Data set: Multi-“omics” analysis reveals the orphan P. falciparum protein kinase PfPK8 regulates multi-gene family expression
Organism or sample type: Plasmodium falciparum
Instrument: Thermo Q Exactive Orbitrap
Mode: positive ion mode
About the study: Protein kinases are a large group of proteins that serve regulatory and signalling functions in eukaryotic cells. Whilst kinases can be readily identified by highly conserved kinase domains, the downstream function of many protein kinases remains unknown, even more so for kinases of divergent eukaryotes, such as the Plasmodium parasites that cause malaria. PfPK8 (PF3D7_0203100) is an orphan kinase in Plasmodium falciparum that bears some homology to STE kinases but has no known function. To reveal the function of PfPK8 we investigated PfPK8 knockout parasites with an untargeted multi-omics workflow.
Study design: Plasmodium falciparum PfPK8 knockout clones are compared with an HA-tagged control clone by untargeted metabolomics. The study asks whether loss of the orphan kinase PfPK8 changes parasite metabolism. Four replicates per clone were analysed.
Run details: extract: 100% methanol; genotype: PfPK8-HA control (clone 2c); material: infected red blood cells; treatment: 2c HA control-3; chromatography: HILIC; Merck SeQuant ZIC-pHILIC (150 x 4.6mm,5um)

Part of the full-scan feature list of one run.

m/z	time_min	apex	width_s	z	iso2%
284.164	10.41	5.8e5	7	-	-
1032.767	10.41	3.5e5	8	3	-
1191.836	10.41	3.1e5	15	-	-
719.302	10.42	8.1e5	18	-	-
466.197	10.42	7.4e5	9	-	-
228.097	10.42	6.1e5	7	-	-
835.852	10.45	9.7e5	17	-	-
477.091	10.47	1.2e6	6	-	-
1271.536	10.47	3.3e5	9	-	-
239.159	10.48	1.3e6	14	-	-
455.217	10.48	1.0e6	16	-	-
122.096	10.48	6.7e5	9	-	-
148.060	10.48	4.3e5	31	-	-
1112.470	10.48	3.3e5	8	3	-
956.403	10.50	1.1e6	15	-	-
88.075	10.50	8.7e5	10	-	-
1272.200	10.50	4.0e5	5	-	-
221.095	10.51	3.0e5	17	-	-
204.123	10.51	2.4e5	11	-	-
152.037	10.53	1.0e6	20	-	-
240.141	10.53	9.0e5	13	-	-
1033.434	10.53	7.7e5	12	3	-
241.131	10.53	3.7e5	12	-	-
453.318	10.53	2.4e5	9	-	-
119.299	10.54	1.1e6	18	-	-
1192.161	10.54	9.1e5	15	-	-
105.933	10.54	4.5e5	18	-	-
284.164	10.54	3.1e5	14	-	-
508.414	10.56	1.2e6	17	-	-
240.136	10.56	1.1e6	5	-	-
1193.498	10.56	8.4e5	18	-	-
836.354	10.56	3.7e5	6	-	-
451.197	10.56	3.2e5	10	-	-
1192.001	10.57	9.5e5	17	-	-
243.105	10.57	6.4e5	14	-	-
1112.132	10.57	3.7e5	7	-	-
1074.452	10.59	3.8e5	8	-	-
131.118	10.59	2.9e5	10	-	-
113.107	10.59	2.2e5	5	-	-
241.075	10.60	6.0e5	9	-	-
462.348	10.60	5.6e5	6	-	-
455.217	10.62	1.1e6	13	-	-
235.689	10.64	6.9e5	7	-	-
1193.000	10.64	6.8e5	17	-	-
509.418	10.68	3.5e5	13	-	-
343.173	10.70	1.8e5	8	-	-
373.254	10.70	1.2e5	13	-	-
846.399	10.71	5.7e5	9	1	-
977.382	10.71	5.0e5	10	-	-
739.284	10.71	4.8e5	9	-	-
161.096	10.71	3.2e5	17	-	-
456.219	10.71	1.9e5	5	-	-
515.160	10.73	7.5e5	14	1	-
86.096	10.73	7.2e5	5	-	-
250.118	10.73	3.4e5	201	-	-
88.076	10.73	3.1e5	5	-	-
713.321	10.73	2.7e5	13	-	-
499.242	10.74	8.7e5	10	1	-
177.127	10.74	4.6e5	206	-	-
476.225	10.74	4.5e5	15	-	-
194.118	10.74	2.8e5	91	-	-
262.164	10.74	2.1e5	7	-	-
313.249	10.74	1.9e5	5	-	-
171.149	10.76	1.3e6	59	-	-
556.264	10.76	7.0e5	8	1	-
816.703	10.76	5.3e5	46	-	-
734.569	10.76	4.8e5	90	-	-
761.588	10.76	4.5e5	51	-	-
507.186	10.76	4.5e5	8	-	-
462.348	10.76	3.1e5	13	2	-
130.966	10.76	3.0e5	13	-	-
228.269	10.76	3.0e5	15	-	-
244.264	10.76	2.7e5	8	-	-
678.348	10.76	2.6e5	5	-	-
299.712	10.76	2.5e5	28	-	-
124.087	10.78	3.3e5	183	-	-
417.198	10.78	1.8e5	14	-	-
788.614	10.80	7.6e5	73	-	-
100.112	10.80	2.0e5	13	-	-
732.553	10.80	1.9e5	43	-	-
526.874	10.80	1.4e5	11	-	-
202.144	10.80	1.3e5	9	-	-
277.062	10.81	1.0e6	13	1	14
760.585	10.81	9.7e5	76	-	-
622.286	10.81	6.9e5	13	1	-
221.092	10.81	3.4e5	15	-	-
735.572	10.81	2.5e5	42	-	-
515.225	10.81	1.7e5	16	-	-
318.190	10.81	1.6e5	9	-	-
257.149	10.81	1.4e5	6	-	-
419.315	10.81	1.4e5	15	-	-
218.139	10.81	1.3e5	8	-	-
422.178	10.83	9.7e5	14	1	-
790.627	10.83	2.2e5	43	-	-
740.520	10.83	2.2e5	86	-	-
332.182	10.83	2.0e5	9	-	-
348.756	10.83	1.7e5	5	-	-
817.706	10.83	1.4e5	7	-	-
132.089	10.84	8.1e5	11	-	-
744.553	10.84	4.4e5	114	-	-
132.141	10.84	1.9e5	7	-	-
348.774	10.84	1.7e5	5	-	-
133.099	10.84	1.7e5	11	-	-
283.126	10.84	1.6e5	10	-	-
297.144	10.84	1.6e5	9	-	-
283.070	10.84	1.2e5	8	-	-
810.601	10.84	1.2e5	7	-	-
815.699	10.86	8.8e5	106	-	-
813.684	10.86	8.3e5	75	-	-
400.183	10.86	7.2e5	9	-	-
762.598	10.86	6.2e5	77	1	-
719.541	10.86	5.6e5	111	-	-
340.216	10.86	4.6e5	8	-	-
276.119	10.86	3.8e5	13	-	-
366.187	10.86	3.8e5	12	1	-
791.562	10.86	3.7e5	131	-	-
291.070	10.86	2.6e5	10	-	-
212.073	10.86	2.4e5	11	-	-
996.672	10.86	2.0e5	10	1	-
511.287	10.86	1.6e5	13	-	-
114.091	10.86	1.6e5	13	-	-
133.072	10.86	1.6e5	26	-	-
746.569	10.87	1.2e6	135	-	-
171.113	10.87	8.5e5	116	-	-
307.044	10.87	2.6e5	10	-	-
349.766	10.87	2.5e5	34	-	-
786.598	10.87	2.5e5	23	-	-
133.099	10.87	2.1e5	5	-	-
343.190	10.87	1.8e5	11	-	-
788.542	10.87	1.5e5	52	-	-
194.085	10.87	1.5e5	15	-	-
329.244	10.87	1.4e5	5	-	-
612.555	10.87	1.3e5	9	-	-
278.613	10.87	1.2e5	16	-	-
263.196	10.89	8.3e5	8	-	-
146.081	10.89	6.2e5	119	-	-
154.084	10.89	5.0e5	11	-	-
211.593	10.89	3.3e5	11	-	-
787.667	10.89	2.7e5	39	1	-
281.113	10.89	1.7e5	7	-	-
132.112	10.91	1.3e6	11	-	-
406.170	10.91	9.7e5	17	1	-
132.093	10.91	6.6e5	9	-	-
789.617	10.91	4.0e5	46	-	-
239.132	10.91	3.8e5	7	-	-
463.218	10.91	2.6e5	14	-	-
239.072	10.91	2.5e5	7	-	-
340.805	10.91	2.2e5	19	-	-
453.411	10.91	2.1e5	22	-	-
401.186	10.91	1.9e5	8	-	-
742.535	10.91	1.9e5	48	-	-
334.185	10.91	1.7e5	23	-	-
546.302	10.91	1.6e5	12	-	-
758.568	10.91	1.5e5	11	-	-
156.077	10.91	1.3e5	13	-	-
235.092	10.92	5.6e5	20	-	-
455.250	10.92	1.7e5	33	-	-
362.155	10.92	1.5e5	15	-	-
146.980	10.94	4.5e5	91	-	-
718.538	10.96	1.1e6	134	-	-
422.144	10.96	3.8e5	15	-	-
418.172	10.96	1.5e5	9	-	-
356.755	10.96	1.2e5	5	-	-
172.153	10.96	1.2e5	22	-	-
144.982	10.97	9.9e5	86	-	-
340.304	10.97	5.1e5	23	-	-
192.598	10.97	3.4e5	14	-	-
171.102	10.97	2.6e5	91	-	-
206.139	10.97	1.7e5	15	-	-
123.080	10.97	1.7e5	9	-	-
212.067	10.97	1.5e5	7	-	-
230.113	10.97	1.5e5	16	-	-
235.172	10.97	1.4e5	15	-	-
268.104	10.97	1.2e5	12	-	-
100.112	10.99	1.9e5	9	-	-
199.071	10.99	1.4e5	11	-	-
217.082	10.99	1.4e5	17	-	-
145.133	10.99	1.3e5	14	-	-
257.074	10.99	1.3e5	12	-	-
477.204	11.00	5.5e5	6	-	-
143.070	11.02	1.4e5	7	-	-
471.220	11.02	1.3e5	11	-	-
813.545	11.02	1.2e5	16	-	-
640.587	11.02	1.2e5	8	-	-
439.182	11.04	8.3e5	15	1	-
161.091	11.04	6.5e5	13	-	-
166.050	11.04	4.5e5	115	-	-
221.113	11.04	3.2e5	26	-	-
150.076	11.04	2.6e5	7	-	-
720.547	11.04	2.0e5	129	-	-
189.160	11.04	1.9e5	12	-	-
280.139	11.04	1.3e5	10	-	-
883.609	11.07	2.1e5	94	-	-
412.711	11.07	1.4e5	14	-	-
412.183	11.11	2.0e5	15	-	-
327.166	11.11	1.5e5	11	-	-
882.606	11.12	4.1e5	136	-	-
461.164	11.12	2.6e5	15	-	-
100.112	11.12	1.8e5	7	-	-
269.111	11.12	1.8e5	15	-	-
347.249	11.12	1.4e5	19	-	-
203.103	11.12	1.3e5	23	-	-
212.128	11.12	1.3e5	11	-	-
356.756	11.12	1.2e5	9	-	-
247.129	11.14	8.7e5	17	-	-
790.558	11.16	7.5e5	138	-	-
86.096	11.16	6.7e5	6	-	-
398.203	11.16	3.2e5	18	-	-
295.129	11.16	2.3e5	14	-	-
748.577	11.16	2.2e5	88	-	-
335.164	11.17	2.6e5	15	-	-
320.133	11.17	1.2e5	9	-	-
217.069	11.19	2.2e5	26	-	-
265.180	11.19	1.6e5	16	-	-
229.118	11.19	1.3e5	8	-	-
766.535	11.19	1.2e5	25	-	-
238.612	11.21	1.2e5	5	-	-
242.284	11.22	6.6e5	79	1	-
349.264	11.22	6.1e5	57	-	-
191.103	11.22	5.5e5	16	-	-
786.164	11.22	3.6e5	16	1	-
300.203	11.22	3.4e5	9	2	-
371.202	11.22	3.4e5	6	-	-
216.159	11.22	2.6e5	197	-	-
101.071	11.22	2.4e5	40	-	-
378.212	11.22	1.7e5	30	-	-
354.078	11.22	1.3e5	5	-	-
232.118	11.22	1.3e5	9	-	-
792.562	11.22	1.3e5	27	-	-
356.143	11.24	6.4e5	19	1	-
747.572	11.24	5.9e5	134	-	-
132.111	11.24	5.7e5	6	-	-
331.755	11.24	5.0e5	56	-	-
814.687	11.24	4.3e5	109	-	-
279.159	11.24	3.9e5	222	1	-
224.128	11.24	3.9e5	84	-	-
339.251	11.24	3.1e5	103	-	-
159.149	11.24	2.8e5	17	-	-
768.551	11.24	2.6e5	105	-	-
190.107	11.24	2.6e5	47	-	-
234.133	11.24	2.6e5	103	-	-
177.076	11.24	2.5e5	14	-	-
465.256	11.24	2.4e5	14	1	-
248.149	11.24	2.0e5	42	-	-
453.276	11.24	2.0e5	16	-	-
326.181	11.24	1.9e5	6	-	-
703.574	11.24	1.8e5	16	-	-
132.084	11.24	1.7e5	14	-	-
115.075	11.24	1.7e5	13	-	-
358.234	11.24	1.6e5	8	-	-
215.128	11.24	1.6e5	8	-	-
262.165	11.24	1.4e5	7	-	-
294.156	11.24	1.4e5	6	-	-
302.565	11.24	1.3e5	10	-	-
598.417	11.24	1.2e5	22	-	-
127.075	11.24	1.2e5	5	-	-
372.117	11.26	2.5e5	18	-	-
378.131	11.26	1.4e5	10	-	-
370.701	11.26	1.2e5	15	-	-
263.196	11.28	8.9e5	7	1	-
154.084	11.28	6.6e5	9	-	-
343.190	11.28	2.4e5	15	-	-
257.124	11.28	2.0e5	23	-	-
996.672	11.28	1.8e5	12	-	-
133.099	11.28	1.7e5	10	-	-
100.112	11.29	1.8e5	9	-	-
235.172	11.29	1.7e5	13	-	-
392.202	11.31	1.7e5	13	-	-
244.174	11.31	1.2e5	10	-	-
515.225	11.32	6.9e5	15	1	-
260.149	11.32	4.4e5	77	-	-
745.556	11.32	2.2e5	40	-	-
370.233	11.32	1.8e5	11	-	-
452.360	11.32	1.7e5	45	-	-
351.250	11.32	1.5e5	12	-	-
258.116	11.32	1.4e5	4	-	-
183.102	11.32	1.4e5	11	-	-
176.066	11.32	1.3e5	5	-	-
314.181	11.32	1.3e5	10	-	-
304.176	11.32	1.3e5	6	-	-
810.600	11.32	1.2e5	9	-	-
132.091	11.34	9.8e5	12	-	-
187.090	11.34	8.9e5	6	1	-
340.216	11.34	5.7e5	11	2	-
581.340	11.34	3.3e5	16	1	-
362.192	11.34	2.9e5	13	-	-
132.119	11.34	2.3e5	10	-	-
817.706	11.34	1.4e5	15	-	-
600.403	11.34	1.4e5	4	-	-
454.848	11.34	1.3e5	14	-	-
337.679	11.36	1.0e6	16	1	-
132.111	11.36	5.1e5	9	-	-
286.310	11.36	3.1e5	54	-	-
812.540	11.36	2.2e5	88	-	-
245.149	11.36	2.1e5	113	-	-
232.154	11.36	2.0e5	63	-	-
329.244	11.36	1.7e5	8	-	-
692.522	11.36	1.5e5	13	-	-
157.086	11.36	1.4e5	11	-	-
153.091	11.36	1.4e5	5	-	-
297.145	11.36	1.4e5	13	-	-
997.677	11.36	1.2e5	10	-	-
399.235	11.37	4.4e5	13	-	-
209.090	11.37	1.2e5	14	-	-
393.198	11.41	1.7e5	9	-	-
682.520	11.41	1.4e5	9	-	-
86.096	11.42	1.1e6	4	-	-
338.181	11.42	4.4e5	15	2	-
674.350	11.42	2.4e5	15	-	-
253.079	11.42	2.2e5	15	-	-
526.373	11.42	2.0e5	49	-	-
769.554	11.42	1.4e5	16	-	-
217.153	11.42	1.4e5	14	-	-
400.239	11.42	1.4e5	8	-	-
716.521	11.44	1.8e5	11	-	-
261.108	11.44	1.7e5	18	-	-
471.219	11.44	1.6e5	6	-	-
453.412	11.46	1.2e5	12	-	-
187.130	11.47	4.9e5	16	-	-
393.127	11.47	1.3e5	7	-	-
262.103	11.49	7.1e5	13	-	-
283.090	11.49	2.4e5	18	-	-
435.188	11.49	1.2e5	9	-	-
389.254	11.49	1.2e5	9	-	-
355.172	11.51	7.9e5	14	1	-
377.154	11.51	2.2e5	12	-	-
172.040	11.51	1.9e5	10	-	-
388.156	11.51	1.8e5	9	-	-
284.086	11.51	1.5e5	11	-	-
358.234	11.51	1.5e5	12	-	-
217.096	11.52	4.7e5	15	-	-
428.206	11.52	1.8e5	16	-	-
194.085	11.52	1.4e5	7	-	-
438.714	11.52	1.3e5	12	-	-
655.344	11.54	6.9e5	17	1	-
104.053	11.54	5.4e5	11	-	-
151.096	11.54	3.3e5	61	-	-
356.255	11.54	3.2e5	71	-	-
166.107	11.54	3.1e5	14	-	-
101.071	11.54	2.1e5	55	-	-
488.282	11.54	1.5e5	6	-	-
213.160	11.54	1.4e5	52	-	-
354.148	11.54	1.3e5	9	-	-
260.168	11.54	1.3e5	9	-	-
307.212	11.54	1.2e5	8	-	-
243.053	11.56	5.7e5	16	-	-
277.731	11.56	1.6e5	4	-	-
146.060	11.56	1.5e5	9	-	-
416.185	11.57	2.0e5	9	-	-
150.074	11.57	1.7e5	12	-	-
150.045	11.59	3.6e5	11	-	-
536.211	11.59	1.5e5	16	-	-
431.170	11.59	1.5e5	5	-	-
146.165	11.59	1.2e5	19	-	-
227.079	11.60	1.0e6	15	1	-
409.187	11.60	7.4e5	13	1	-
245.186	11.60	2.9e5	84	-	-
443.195	11.60	2.0e5	12	-	-
526.874	11.60	2.0e5	8	-	-
118.065	11.60	1.2e5	13	-	-
234.077	11.62	4.9e5	77	-	-
127.072	11.62	4.6e5	13	-	-
446.224	11.62	2.3e5	14	-	-
100.112	11.62	2.3e5	57	-	-
381.176	11.62	1.2e5	10	-	-
159.092	11.62	1.2e5	5	-	-
150.071	11.66	1.5e5	7	-	-
290.160	11.66	1.3e5	18	-	-
177.087	11.67	1.0e6	20	-	-
168.087	11.67	5.8e5	17	-	-
511.761	11.67	4.3e5	14	2	-
200.201	11.67	3.2e5	107	-	-
199.069	11.67	3.1e5	16	-	-
235.172	11.67	2.0e5	32	-	-
332.075	11.67	1.8e5	26	-	-
347.249	11.67	1.6e5	20	-	-
249.061	11.67	1.5e5	17	-	-
322.187	11.69	1.4e5	16	-	-
289.158	11.72	3.9e5	18	2	-
173.042	11.72	1.8e5	11	-	-
579.785	11.74	2.3e5	12	2	-
537.788	11.75	2.2e5	11	2	-
320.091	11.75	1.9e5	53	-	-
896.425	11.75	1.3e5	10	-	-
366.133	11.77	4.4e5	16	-	-
218.113	11.77	3.7e5	20	-	-
498.231	11.77	2.6e5	14	-	-
340.205	11.77	2.2e5	11	-	-
916.402	11.77	1.7e5	11	-	-
458.704	11.77	1.3e5	13	-	-
188.128	11.80	3.9e5	18	-	-
277.083	11.80	1.5e5	10	-	-
894.420	11.82	6.2e5	14	1	-
328.133	11.82	3.2e5	43	-	-
250.051	11.82	1.9e5	40	-	-
256.104	11.82	1.4e5	23	-	-
455.180	11.82	1.2e5	11	-	-
447.714	11.83	5.7e5	13	2	-
266.075	11.83	3.8e5	12	-	-
857.378	11.83	2.4e5	13	1	-
